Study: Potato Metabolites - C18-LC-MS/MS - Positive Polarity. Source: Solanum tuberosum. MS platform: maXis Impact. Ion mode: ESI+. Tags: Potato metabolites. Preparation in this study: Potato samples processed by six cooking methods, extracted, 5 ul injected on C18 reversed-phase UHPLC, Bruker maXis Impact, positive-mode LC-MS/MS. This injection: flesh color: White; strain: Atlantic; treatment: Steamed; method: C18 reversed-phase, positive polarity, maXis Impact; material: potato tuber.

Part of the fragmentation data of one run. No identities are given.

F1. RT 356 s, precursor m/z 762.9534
BEGIN PEAKS
86.0956[70]
120.0815[18]
141.1002[20]
169.0956[45]
173.1279[69]
187.1441[48]
215.1392[39]
245.1849[39]
252.1344[100]
253.1347[16]
258.1103[16]
270.1436[56]
337.2240[19]
355.2360[27]
365.2166[25]
383.2260[16]
412.2902[21]
514.3237[46]
572.3015[18]
631.8571[28]
640.8604[16]
641.3571[23]
END PEAKS

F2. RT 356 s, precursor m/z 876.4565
BEGIN PEAKS
129.1018[42]
169.1318[55]
185.0887[31]
186.1222[36]
197.1260[58]
282.1072[29]
300.1192[81]
371.1541[71]
425.2362[46]
428.1763[26]
454.1911[49]
472.2015[100]
656.3578[26]
668.3231[28]
757.4031[55]
758.4114[27]
819.9126[43]
820.4138[34]
854.4675[26]
862.4441[29]
867.9578[30]
876.4552[68]
END PEAKS

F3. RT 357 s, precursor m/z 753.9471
BEGIN PEAKS
86.0963[31]
129.1016[26]
141.0990[31]
169.0968[40]
173.1284[27]
187.1444[42]
215.1386[20]
245.1852[55]
252.1339[100]
270.1426[52]
355.2310[18]
365.2202[21]
451.1939[36]
514.3221[67]
515.3214[17]
554.2961[24]
560.3903[34]
581.3297[17]
622.8537[51]
631.8574[23]
679.3951[25]
752.4202[82]
END PEAKS

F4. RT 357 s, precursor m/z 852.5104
BEGIN PEAKS
852.5099[100]
END PEAKS

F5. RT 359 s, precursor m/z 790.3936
BEGIN PEAKS
110.0709[22]
120.0790[24]
166.0852[16]
173.1278[38]
201.1214[17]
217.1328[74]
245.1276[100]
246.1268[17]
253.0935[17]
265.1555[30]
338.1808[31]
344.1961[36]
509.2766[52]
528.2383[17]
601.7721[16]
644.3204[17]
644.8210[23]
651.3120[16]
658.3162[20]
707.8516[29]
708.3589[30]
790.3902[47]
END PEAKS

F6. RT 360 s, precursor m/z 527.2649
BEGIN PEAKS
103.0537[5]
110.0711[22]
120.0804[100]
121.0835[9]
129.1017[8]
166.0857[25]
173.1275[22]
181.1073[5]
183.1488[6]
217.1324[22]
229.1161[6]
245.1275[8]
253.0935[18]
326.1705[23]
338.1816[10]
354.6513[5]
368.1193[6]
397.2444[7]
422.2024[5]
425.2375[9]
428.1883[5]
453.2102[6]
END PEAKS

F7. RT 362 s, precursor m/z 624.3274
BEGIN PEAKS
120.0793[5]
129.1019[7]
173.1282[13]
201.1219[4]
217.1339[9]
218.1483[5]
219.1494[3]
245.1283[11]
247.1422[3]
331.9534[3]
344.1959[8]
393.9699[4]
455.9877[3]
463.2686[3]
474.1827[2]
475.9925[3]
477.9869[6]
491.2648[4]
540.0049[12]
541.0067[2]
558.0128[4]
622.0292[100]
END PEAKS

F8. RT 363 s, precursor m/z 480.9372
BEGIN PEAKS
85.0298[22]
103.0601[15]
111.0427[16]
120.0798[33]
129.0501[15]
129.1014[67]
209.0918[19]
215.0540[44]
217.1345[30]
218.1469[27]
219.1492[23]
226.1205[27]
233.1634[19]
245.1288[30]
263.1057[17]
272.1206[18]
344.1941[31]
359.1565[18]
398.3395[100]
399.3445[61]
419.1915[18]
478.3200[14]
END PEAKS

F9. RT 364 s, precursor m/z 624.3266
BEGIN PEAKS
120.0802[4]
129.1016[9]
173.1282[11]
201.1229[4]
217.1321[8]
218.1482[5]
219.1493[2]
245.1269[9]
247.1440[3]
331.9543[3]
344.1962[6]
393.9703[5]
411.2473[3]
413.9774[3]
455.9825[2]
475.9938[3]
477.9885[6]
491.2608[3]
540.0042[18]
558.0156[6]
589.2059[2]
622.0281[100]
END PEAKS

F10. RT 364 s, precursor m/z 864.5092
BEGIN PEAKS
104.0525[2]
110.0677[3]
120.0816[2]
128.0632[2]
129.0985[5]
136.0773[3]
183.1446[2]
186.0714[2]
187.1393[2]
197.1263[3]
199.1842[2]
201.1286[3]
242.1849[2]
411.1008[2]
499.2894[5]
500.3070[3]
772.9562[2]
825.6907[2]
842.5047[2]
861.9545[3]
862.5038[3]
864.5105[100]
END PEAKS

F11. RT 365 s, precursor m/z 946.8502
BEGIN PEAKS
129.1006[16]
169.1336[8]
197.1279[17]
230.1122[9]
240.1315[7]
242.1169[7]
287.1701[8]
343.1576[7]
425.2354[7]
524.2983[7]
586.3690[8]
749.9318[17]
750.4273[10]
826.9575[10]
827.4617[9]
835.9609[12]
836.4525[7]
870.4991[13]
913.4882[7]
940.5177[11]
940.8492[7]
946.8546[100]
END PEAKS

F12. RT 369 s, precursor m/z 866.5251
BEGIN PEAKS
84.0801[1]
86.0959[1]
115.0865[1]
120.0797[1]
129.1028[1]
159.1137[1]
185.1654[2]
197.1242[1]
213.1584[1]
228.1352[1]
244.0897[1]
252.1324[1]
270.1432[1]
283.2014[1]
300.1870[1]
355.2017[1]
514.3286[1]
673.3835[1]
674.4399[1]
794.4840[1]
864.5133[2]
866.5235[100]
END PEAKS

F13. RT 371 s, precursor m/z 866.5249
BEGIN PEAKS
147.1136[10]
185.1256[10]
186.0860[17]
187.0726[13]
211.1076[11]
226.0811[10]
228.1331[35]
260.1920[14]
261.0910[10]
301.1123[14]
313.1833[11]
315.1306[25]
357.1783[13]
414.2010[11]
542.2548[17]
673.3873[48]
674.3873[16]
760.3441[11]
772.4565[24]
773.4561[13]
852.4066[11]
866.5267[100]
END PEAKS

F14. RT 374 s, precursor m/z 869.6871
BEGIN PEAKS
86.0981[70]
104.0493[57]
147.1118[61]
183.1112[44]
200.1011[48]
215.1342[43]
228.1329[98]
242.1106[41]
260.1226[48]
260.1942[55]
261.0895[42]
357.1761[49]
375.1344[51]
487.3230[49]
673.3842[100]
674.3921[51]
760.3455[47]
772.4503[42]
797.7086[48]
808.9025[43]
843.8975[47]
866.5242[43]
END PEAKS

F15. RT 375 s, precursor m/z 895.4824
BEGIN PEAKS
120.0782[57]
217.1340[36]
229.1152[66]
230.1289[50]
248.1487[36]
258.1060[44]
276.1355[100]
293.1844[41]
321.1798[34]
357.1777[96]
358.1613[37]
375.1848[92]
389.2137[42]
405.1771[54]
486.7641[37]
522.2532[41]
569.3145[37]
635.3444[41]
853.4551[51]
868.4744[71]
868.9728[71]
869.4621[33]
END PEAKS

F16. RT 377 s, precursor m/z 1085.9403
BEGIN PEAKS
86.0940[35]
101.0684[29]
118.0869[27]
129.0963[26]
138.0534[46]
204.0831[37]
229.1203[35]
243.1478[34]
258.1097[27]
276.1360[49]
315.1304[27]
357.1732[38]
375.1823[34]
389.2197[26]
522.2505[33]
635.3355[33]
814.4528[78]
814.9584[100]
815.4670[48]
821.9548[53]
894.4905[31]
993.5750[34]
END PEAKS

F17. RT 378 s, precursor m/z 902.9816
BEGIN PEAKS
120.0821[38]
165.1056[28]
183.1142[30]
229.1174[72]
258.1103[44]
276.1334[70]
303.1682[44]
357.1778[100]
375.1858[81]
405.1772[32]
494.2524[32]
509.2678[41]
518.2656[45]
522.2545[76]
543.7963[31]
558.8085[34]
692.3590[28]
817.9262[35]
861.4569[34]
875.9565[58]
876.4617[63]
876.9628[29]
END PEAKS

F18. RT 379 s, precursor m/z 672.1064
BEGIN PEAKS
120.0785[63]
129.1015[99]
136.0758[100]
137.0801[21]
171.1192[23]
173.1267[20]
193.0930[22]
202.1329[22]
217.1326[52]
218.1496[45]
219.1477[45]
227.1047[24]
242.1825[21]
245.1273[71]
246.1278[24]
344.1961[68]
346.2106[21]
350.2099[21]
411.7491[21]
463.2707[33]
577.3697[26]
629.3853[22]
END PEAKS

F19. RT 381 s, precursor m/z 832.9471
BEGIN PEAKS
84.0828[24]
101.0717[36]
120.0791[44]
129.1006[75]
130.1071[23]
136.0728[25]
185.1627[65]
213.1627[26]
228.1711[28]
229.1154[19]
240.1299[21]
245.1327[34]
286.1417[21]
311.1744[23]
357.1738[45]
471.2955[19]
584.3493[27]
657.3181[22]
668.3372[29]
726.8725[23]
727.3704[37]
832.9456[100]
END PEAKS

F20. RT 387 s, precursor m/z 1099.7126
BEGIN PEAKS
86.0944[14]
87.1005[16]
116.0697[100]
136.0743[46]
142.1254[17]
186.0799[13]
187.1444[38]
197.1280[21]
217.1336[32]
245.1254[16]
254.1171[16]
263.1390[15]
360.1898[24]
1079.2327[14]
1086.2097[19]
1086.4581[14]
1094.9678[14]
1095.2129[13]
1095.4847[16]
1095.7065[14]
1095.9512[19]
1099.7175[16]
END PEAKS

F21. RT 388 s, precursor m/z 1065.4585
BEGIN PEAKS
116.0712[100]
117.1045[19]
129.1021[18]
136.0737[33]
136.0992[17]
143.0829[26]
159.0768[19]
168.0646[28]
187.0941[18]
187.1416[68]
215.1365[38]
245.1275[24]
263.1356[18]
996.9749[17]
1036.6813[27]
1045.8392[19]
1057.4628[19]
1057.5536[18]
1057.7146[19]
1058.4696[17]
1062.5016[17]
1065.4492[45]
END PEAKS

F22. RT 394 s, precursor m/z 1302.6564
BEGIN PEAKS
276.1345[12]
326.1713[25]
425.2365[23]
426.2304[12]
538.3224[12]
551.2441[19]
569.2551[19]
635.3383[15]
650.3155[13]
651.3037[17]
668.3234[53]
669.3314[19]
781.4061[53]
782.4095[20]
928.4789[32]
929.4843[25]
1056.5409[15]
1059.5684[13]
1185.5726[19]
1186.5769[17]
1284.6384[11]
1302.6553[100]
END PEAKS

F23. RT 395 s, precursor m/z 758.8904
BEGIN PEAKS
101.0717[17]
120.0798[100]
165.1014[21]
183.1081[29]
214.1186[24]
229.1179[64]
258.1107[21]
259.1072[18]
276.1326[31]
326.1707[42]
328.1854[24]
343.1605[22]
357.1750[20]
358.1556[20]
375.1839[22]
389.2204[17]
405.1780[18]
425.2394[22]
457.2070[19]
505.2442[19]
537.2322[18]
538.3210[19]
END PEAKS

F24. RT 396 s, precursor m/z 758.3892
BEGIN PEAKS
118.0867[23]
120.0812[68]
165.1045[25]
183.1115[37]
213.0825[17]
214.1192[36]
229.1179[100]
230.1146[19]
247.1266[18]
248.1402[21]
258.1087[42]
276.1330[58]
289.2090[17]
326.1698[69]
327.1695[19]
343.1645[29]
357.1772[56]
397.2459[24]
405.1746[23]
425.2358[32]
440.2134[24]
457.2039[21]
END PEAKS

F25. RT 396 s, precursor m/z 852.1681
BEGIN PEAKS
101.0717[14]
115.0502[14]
115.0886[17]
116.0696[100]
120.0792[38]
129.1012[22]
136.0747[73]
157.0928[25]
159.0898[35]
185.0976[15]
187.1425[60]
189.0990[14]
197.1397[13]
217.1332[42]
242.1136[14]
245.1267[24]
252.0933[12]
255.1234[18]
263.1383[14]
370.1737[13]
830.5703[16]
843.5783[16]
END PEAKS

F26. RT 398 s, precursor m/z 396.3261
BEGIN PEAKS
87.0412[3]
99.0534[4]
104.0484[4]
111.0419[3]
123.0503[3]
124.0205[3]
133.1095[4]
138.1015[3]
143.9739[3]
144.9825[3]
150.1303[4]
154.0306[3]
159.0759[3]
166.1592[4]
179.0841[4]
184.0622[3]
207.9928[3]
228.0457[3]
248.0966[3]
387.2789[3]
394.3104[3]
396.3252[100]
END PEAKS

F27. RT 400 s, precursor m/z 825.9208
BEGIN PEAKS
120.0793[71]
183.1155[27]
185.1626[56]
212.1043[27]
213.1591[36]
226.0817[24]
229.1165[100]
230.1159[24]
241.0780[21]
244.0901[37]
247.1276[46]
258.1056[51]
276.1328[71]
326.1701[23]
327.2113[26]
357.1745[55]
358.1328[32]
375.1878[35]
405.1750[29]
522.2540[27]
570.2836[40]
825.9128[26]
END PEAKS

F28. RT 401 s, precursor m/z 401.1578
BEGIN PEAKS
87.1005[3]
97.0627[2]
98.0933[5]
99.0988[2]
100.9562[2]
121.0687[3]
126.9584[2]
127.0547[2]
150.9832[2]
176.0977[2]
178.0902[2]
182.1276[3]
182.9754[2]
228.8811[2]
296.0795[2]
370.2452[2]
383.0602[2]
383.3221[3]
398.2807[2]
398.3405[89]
398.4202[3]
399.3433[100]
END PEAKS

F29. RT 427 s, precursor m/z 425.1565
BEGIN PEAKS
86.0958[11]
109.1040[8]
123.0150[10]
124.9368[6]
134.0932[8]
136.0726[6]
137.0582[8]
152.1510[8]
163.0833[10]
169.0483[8]
176.0557[6]
187.1082[9]
226.1221[8]
233.1000[7]
278.1644[7]
290.1136[6]
299.1361[7]
305.1048[8]
313.1311[7]
359.2107[6]
407.3679[8]
425.1543[100]
END PEAKS

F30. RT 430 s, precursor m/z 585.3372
BEGIN PEAKS
99.0447[7]
115.0383[8]
123.1152[29]
124.1232[5]
136.0746[7]
159.0652[19]
160.0676[5]
173.1288[5]
176.0876[6]
202.1064[40]
216.1222[100]
217.1244[19]
242.1417[12]
284.1878[8]
324.2166[27]
325.2187[5]
350.2355[5]
371.2173[72]
372.2199[15]
539.3365[5]
558.0297[5]
585.3370[31]
END PEAKS

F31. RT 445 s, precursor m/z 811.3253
BEGIN PEAKS
101.0722[2]
106.0517[2]
112.0710[2]
120.0870[3]
136.0814[2]
169.1375[2]
313.1628[1]
386.1685[1]
409.1624[31]
409.2458[2]
410.1674[11]
411.1694[2]
414.2107[2]
425.1364[100]
426.1396[28]
427.1350[14]
428.1367[2]
673.3828[1]
675.6343[2]
696.1196[2]
780.4020[2]
808.3729[1]
END PEAKS

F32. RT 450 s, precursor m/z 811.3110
BEGIN PEAKS
85.0437[13]
110.0676[10]
111.0524[11]
133.0659[11]
183.1273[18]
197.1247[9]
250.1333[10]
288.6883[10]
409.1581[49]
410.1647[21]
411.1728[17]
425.1353[100]
426.1357[29]
427.1247[15]
428.2320[10]
439.2595[12]
452.2478[10]
591.7840[9]
630.3537[11]
735.3741[9]
775.6501[16]
808.9720[10]
END PEAKS

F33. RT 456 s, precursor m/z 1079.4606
BEGIN PEAKS
86.0975[48]
116.0698[100]
117.0714[17]
120.0788[26]
121.0820[21]
136.0763[54]
143.1208[17]
187.1438[37]
197.1254[17]
205.0963[19]
217.0807[18]
229.1531[84]
237.1239[27]
342.7801[19]
1001.3310[19]
1009.8495[18]
1010.0896[16]
1017.4298[18]
1041.9491[19]
1043.7574[19]
1077.4507[16]
1079.4717[21]
END PEAKS

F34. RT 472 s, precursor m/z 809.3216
BEGIN PEAKS
86.0957[5]
120.0818[7]
159.1059[6]
170.0656[9]
186.1369[7]
188.0898[8]
368.0562[6]
387.1959[5]
409.1712[12]
410.1784[7]
423.1399[100]
424.1436[38]
425.1438[37]
426.1512[18]
509.9697[7]
548.3105[6]
582.3555[6]
718.0819[6]
778.7594[6]
783.8838[6]
798.5485[6]
804.4141[6]
END PEAKS

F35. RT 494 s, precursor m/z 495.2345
BEGIN PEAKS
84.0837[9]
98.0584[11]
104.1063[18]
106.0783[9]
115.9540[10]
129.1138[9]
156.0334[9]
184.0717[19]
188.1144[10]
199.1070[9]
230.9796[12]
236.0171[12]
302.9203[9]
313.1731[9]
317.1851[10]
343.8371[9]
347.9344[8]
375.1773[13]
375.2178[9]
409.1628[18]
410.8907[8]
495.2348[100]
END PEAKS

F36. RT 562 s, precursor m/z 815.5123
BEGIN PEAKS
133.0820[7]
189.1262[7]
197.0626[6]
209.0896[5]
215.1127[6]
247.2048[6]
260.1469[5]
282.2917[9]
290.2535[6]
291.2357[6]
349.2414[6]
357.1869[5]
448.2312[6]
455.2932[7]
544.9637[8]
600.3862[6]
604.7204[8]
667.2513[6]
754.4327[8]
765.8243[5]
811.5472[9]
815.5126[100]
END PEAKS

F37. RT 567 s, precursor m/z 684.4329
BEGIN PEAKS
104.0544[9]
111.0859[4]
112.0478[5]
126.0683[5]
139.0775[6]
179.0707[6]
215.0922[5]
225.0826[6]
228.0066[5]
319.9406[5]
351.9740[7]
365.1147[5]
367.1756[4]
399.6907[6]
431.8273[5]
436.7583[5]
463.2528[5]
505.1006[5]
539.9943[8]
622.0289[24]
629.3953[5]
684.4365[100]
END PEAKS

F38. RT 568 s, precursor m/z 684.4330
BEGIN PEAKS
205.0209[14]
245.1082[17]
265.1446[17]
272.0136[15]
283.8470[18]
299.8893[13]
321.9139[13]
326.9961[11]
363.0114[14]
370.9762[13]
372.7169[19]
377.2874[11]
430.9929[16]
468.2001[12]
478.0089[11]
481.2269[12]
502.0484[16]
540.0033[17]
585.1320[12]
622.0312[69]
624.0837[16]
684.4311[100]
END PEAKS

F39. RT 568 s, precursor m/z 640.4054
BEGIN PEAKS
86.0994[12]
112.0625[9]
155.0720[10]
164.9165[8]
173.0162[9]
175.1149[8]
184.0620[9]
201.0725[8]
214.1192[8]
257.1312[9]
300.2938[9]
303.1382[9]
307.9799[9]
327.9964[8]
381.1867[8]
423.9958[8]
446.0991[8]
479.3313[8]
540.2620[8]
552.1957[8]
618.5822[8]
640.4107[100]
END PEAKS

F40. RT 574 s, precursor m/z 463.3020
BEGIN PEAKS
97.1117[5]
109.0749[5]
110.0322[6]
111.0411[5]
112.0458[7]
127.0324[6]
142.0550[5]
145.0568[6]
152.0554[6]
171.0708[5]
171.0916[7]
203.0600[5]
292.2365[5]
306.0884[6]
307.9698[7]
337.1615[7]
353.2325[5]
365.0149[4]
377.2028[11]
403.4245[5]
461.2738[5]
463.3040[100]
END PEAKS

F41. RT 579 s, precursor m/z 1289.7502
BEGIN PEAKS
127.0571[6]
138.0577[14]
168.0879[11]
186.0744[17]
204.0845[19]
245.2392[7]
263.2671[8]
311.2901[10]
384.3965[8]
480.2857[10]
632.5836[8]
650.6067[100]
651.5156[8]
651.6080[54]
652.6025[9]
653.6259[7]
683.2479[6]
773.8737[6]
910.6591[7]
1010.5256[8]
1197.4371[7]
1270.6028[6]
END PEAKS

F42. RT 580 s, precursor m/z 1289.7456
BEGIN PEAKS
126.0541[9]
126.0750[6]
127.0368[6]
144.0622[6]
168.0981[7]
187.0932[8]
204.0873[19]
246.2210[6]
307.9906[6]
327.1150[8]
620.1141[8]
640.1293[8]
647.9625[6]
650.6086[100]
651.6046[31]
652.6241[7]
655.9944[6]
685.5364[6]
802.1265[7]
891.1946[6]
982.1261[6]
1145.7759[7]
END PEAKS

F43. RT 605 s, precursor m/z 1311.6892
BEGIN PEAKS
145.0573[7]
155.0390[7]
157.0559[7]
162.0751[28]
261.0345[32]
272.2540[9]
405.1153[8]
437.0713[12]
438.0628[7]
446.3933[8]
460.0529[8]
552.4969[100]
553.5036[33]
554.4962[11]
598.1334[43]
599.1881[9]
662.1290[14]
702.9399[7]
760.1877[15]
815.9031[7]
1149.6240[24]
1150.6411[21]
END PEAKS

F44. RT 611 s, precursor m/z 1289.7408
BEGIN PEAKS
126.0530[6]
138.0576[13]
168.0632[6]
204.0865[28]
298.2718[12]
536.4873[8]
650.4982[8]
650.6083[100]
651.0851[7]
651.6089[53]
651.7437[6]
651.8198[6]
652.6115[15]
652.8101[6]
659.6814[5]
662.5649[6]
678.6607[7]
726.2038[6]
727.5547[8]
856.6390[8]
1068.6807[6]
1280.5157[5]
END PEAKS

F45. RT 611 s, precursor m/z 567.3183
BEGIN PEAKS
81.0681[9]
101.0242[10]
102.0917[11]
107.0882[6]
107.9625[9]
123.0282[9]
123.1187[17]
125.1434[6]
139.1361[6]
158.9279[6]
176.0793[8]
190.0502[6]
219.1000[6]
311.2966[25]
312.2961[12]
365.1210[6]
368.3520[100]
369.3558[30]
370.3680[8]
394.3561[6]
485.2527[7]
565.2711[6]
END PEAKS

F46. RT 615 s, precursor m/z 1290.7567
BEGIN PEAKS
97.0314[8]
144.0622[4]
168.0612[5]
186.0732[9]
204.0871[11]
261.0408[6]
365.1097[6]
444.4170[5]
474.3559[5]
490.0521[8]
632.5871[5]
634.6092[5]
649.5275[5]
650.6082[100]
651.3547[5]
651.6074[33]
652.6059[9]
655.2460[4]
657.0286[4]
875.2751[5]
911.6409[5]
1087.6801[7]
END PEAKS

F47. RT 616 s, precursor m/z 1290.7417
BEGIN PEAKS
95.0865[8]
98.0624[8]
126.0546[5]
138.0553[12]
144.0639[10]
186.0771[12]
204.0842[17]
205.0887[7]
206.1245[5]
218.0801[5]
226.1102[5]
261.0425[7]
298.2759[11]
369.2706[5]
418.7759[5]
632.6160[7]
640.1492[6]
650.6057[100]
651.6133[54]
652.6260[12]
706.1811[5]
1068.8374[9]
END PEAKS

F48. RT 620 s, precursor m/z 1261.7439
BEGIN PEAKS
81.0305[7]
162.0762[20]
163.0908[11]
164.0699[7]
261.0363[16]
320.2466[7]
322.2780[8]
365.1134[11]
384.3768[7]
598.1412[15]
599.1522[7]
646.6121[8]
651.7791[11]
664.6210[100]
665.6245[32]
666.6421[20]
718.1566[7]
968.2419[9]
1007.8214[8]
1042.9858[9]
1216.4534[7]
1261.7351[20]
END PEAKS

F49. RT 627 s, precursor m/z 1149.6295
BEGIN PEAKS
161.1364[2]
162.0762[14]
261.0361[10]
262.0440[2]
262.2531[2]
280.2637[3]
281.2728[3]
298.2746[6]
328.2739[2]
365.1058[2]
437.0744[3]
534.4841[4]
535.4791[3]
552.4968[100]
553.5002[36]
553.5792[2]
554.5050[6]
557.6292[2]
598.1362[14]
599.1436[3]
970.5355[2]
1149.6287[12]
END PEAKS

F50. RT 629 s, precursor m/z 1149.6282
BEGIN PEAKS
109.0258[2]
162.0751[14]
261.0381[13]
262.2524[2]
272.2643[2]
280.2662[3]
281.2639[2]
298.2717[5]
299.2801[3]
314.2592[2]
437.0671[3]
534.4839[4]
552.4964[100]
553.5009[31]
554.5039[9]
555.5009[3]
570.5158[2]
598.1354[22]
599.1355[3]
632.8971[2]
970.0929[2]
1149.6316[19]
END PEAKS

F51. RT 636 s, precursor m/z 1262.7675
BEGIN PEAKS
80.9733[19]
162.0734[24]
204.0656[11]
261.0328[24]
298.2780[16]
507.7632[11]
596.9807[12]
598.1304[16]
646.6019[19]
654.9457[10]
664.2397[13]
664.6227[100]
664.7882[12]
665.6295[61]
666.6138[27]
669.2045[10]
774.5596[10]
800.2073[10]
934.0137[10]
1168.3390[11]
1260.4449[11]
1262.7515[28]
END PEAKS

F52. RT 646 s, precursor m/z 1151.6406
BEGIN PEAKS
113.0266[10]
162.0740[21]
163.0680[5]
261.0374[62]
262.0361[7]
282.2822[11]
298.2768[6]
300.2857[6]
301.3064[6]
536.4913[6]
536.5288[9]
552.4942[11]
554.5137[100]
555.5178[57]
556.5152[9]
588.4752[8]
598.1376[22]
600.1182[6]
693.6506[8]
787.4790[6]
814.5503[6]
1151.6434[33]
END PEAKS

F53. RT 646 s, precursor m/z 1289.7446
BEGIN PEAKS
126.0236[6]
126.0581[6]
138.0541[8]
162.1122[7]
168.0672[5]
204.0837[8]
205.0927[5]
280.2547[8]
288.1142[4]
310.0773[4]
313.2999[4]
352.3578[4]
412.3835[4]
592.1323[6]
650.6058[100]
651.0739[5]
651.6099[38]
652.6124[11]
693.6558[5]
906.0002[4]
910.6406[4]
1158.4236[5]
END PEAKS

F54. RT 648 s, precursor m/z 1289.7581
BEGIN PEAKS
126.0495[9]
133.0567[5]
138.0543[7]
139.0552[5]
144.0694[5]
186.0706[7]
204.0877[20]
204.1252[5]
244.0915[6]
285.9280[6]
298.2753[6]
370.3640[5]
437.0992[5]
448.3954[5]
650.6069[100]
651.6123[54]
652.6119[12]
656.0963[7]
692.6403[6]
910.7165[5]
911.6273[7]
1086.6697[6]
END PEAKS

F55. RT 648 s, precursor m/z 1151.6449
BEGIN PEAKS
162.0715[17]
162.1021[10]
169.0740[10]
247.0735[14]
261.0397[23]
293.0969[9]
300.2881[16]
301.3133[13]
325.1006[12]
459.0524[19]
536.4932[11]
554.5128[100]
555.5162[58]
556.5066[10]
598.1372[25]
599.1287[11]
620.1157[23]
649.2437[12]
670.2439[11]
922.2219[10]
939.5822[10]
1151.6403[35]
END PEAKS

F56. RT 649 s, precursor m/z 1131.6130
BEGIN PEAKS
91.0562[4]
162.0741[32]
245.2257[6]
261.0371[28]
262.2531[39]
263.2568[6]
296.2850[4]
338.1096[6]
437.0690[9]
516.4764[54]
517.4798[17]
534.4866[100]
535.4897[37]
536.4905[13]
598.1382[41]
599.1443[13]
776.5067[5]
777.5036[7]
952.5394[18]
953.5375[9]
954.5294[5]
1131.6195[25]
END PEAKS

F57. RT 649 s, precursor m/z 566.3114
BEGIN PEAKS
81.0359[5]
95.0700[6]
95.0864[5]
96.0856[5]
98.0596[6]
98.9818[11]
119.0846[10]
122.1036[8]
127.0404[11]
144.0623[17]
161.1566[6]
162.0766[17]
245.2239[16]
261.0367[32]
262.0424[5]
262.2526[100]
263.2549[15]
264.2563[5]
296.2610[5]
498.4781[6]
516.4742[26]
517.4770[16]
END PEAKS

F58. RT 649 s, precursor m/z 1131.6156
BEGIN PEAKS
162.0764[25]
167.0351[3]
245.2244[7]
261.0378[21]
262.2528[31]
263.2569[7]
280.2640[3]
296.2559[5]
351.3152[4]
437.0629[4]
516.4758[47]
517.4787[20]
534.4892[100]
535.4912[30]
536.4948[6]
598.1374[26]
599.1400[5]
776.5024[6]
777.5001[5]
952.5383[9]
953.5514[6]
1131.6188[18]
END PEAKS

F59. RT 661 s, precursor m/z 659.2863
BEGIN PEAKS
115.0566[5]
138.0542[13]
156.9614[5]
172.0449[8]
194.9859[6]
230.0440[6]
283.0172[7]
290.8750[5]
298.2667[7]
301.2480[8]
310.8413[7]
346.7934[7]
393.1156[6]
393.9557[6]
442.1649[10]
527.1786[7]
582.2446[7]
583.2482[12]
583.2922[8]
639.2844[6]
639.3347[7]
659.2855[100]
END PEAKS

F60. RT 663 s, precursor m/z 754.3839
BEGIN PEAKS
100.0772[11]
116.0676[32]
117.0766[8]
118.0844[100]
123.0922[14]
147.1140[7]
186.0476[7]
393.0866[13]
434.0783[9]
478.7705[8]
525.1680[10]
526.1733[6]
581.2425[38]
582.2423[21]
583.2745[6]
637.3051[49]
638.3140[15]
639.3088[13]
660.3459[9]
696.1563[7]
737.2283[7]
738.2305[6]
END PEAKS

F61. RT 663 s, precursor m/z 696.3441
BEGIN PEAKS
102.0963[4]
147.1129[5]
239.0483[3]
295.1096[4]
320.9268[3]
325.1509[3]
337.0201[6]
393.0850[11]
394.0890[3]
469.1172[4]
525.1752[17]
526.1758[4]
581.0880[2]
581.2402[45]
582.2455[16]
583.2420[3]
637.3040[32]
638.3058[12]
639.3056[5]
658.7272[3]
659.2860[100]
679.3399[2]
END PEAKS

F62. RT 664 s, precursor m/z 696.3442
BEGIN PEAKS
83.0531[9]
146.1076[6]
161.1290[5]
261.2225[5]
264.1972[7]
307.9873[6]
311.2972[5]
337.0339[7]
365.1226[6]
380.3220[6]
393.0837[12]
394.0806[6]
435.9986[6]
449.8789[7]
525.1758[10]
552.5469[6]
581.2429[38]
582.2402[20]
637.3046[28]
638.3015[13]
642.2057[5]
659.2860[100]
END PEAKS

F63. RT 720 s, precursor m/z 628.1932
BEGIN PEAKS
147.0665[8]
149.0420[16]
223.0643[49]
224.0635[14]
225.0436[16]
266.9998[13]
281.0488[20]
285.0082[38]
285.0429[8]
286.0121[17]
297.0802[12]
299.0631[37]
300.0654[9]
341.0136[14]
355.0682[100]
356.0719[26]
357.0671[19]
358.0656[11]
359.0267[23]
360.0281[13]
371.1032[8]
429.0844[10]
END PEAKS
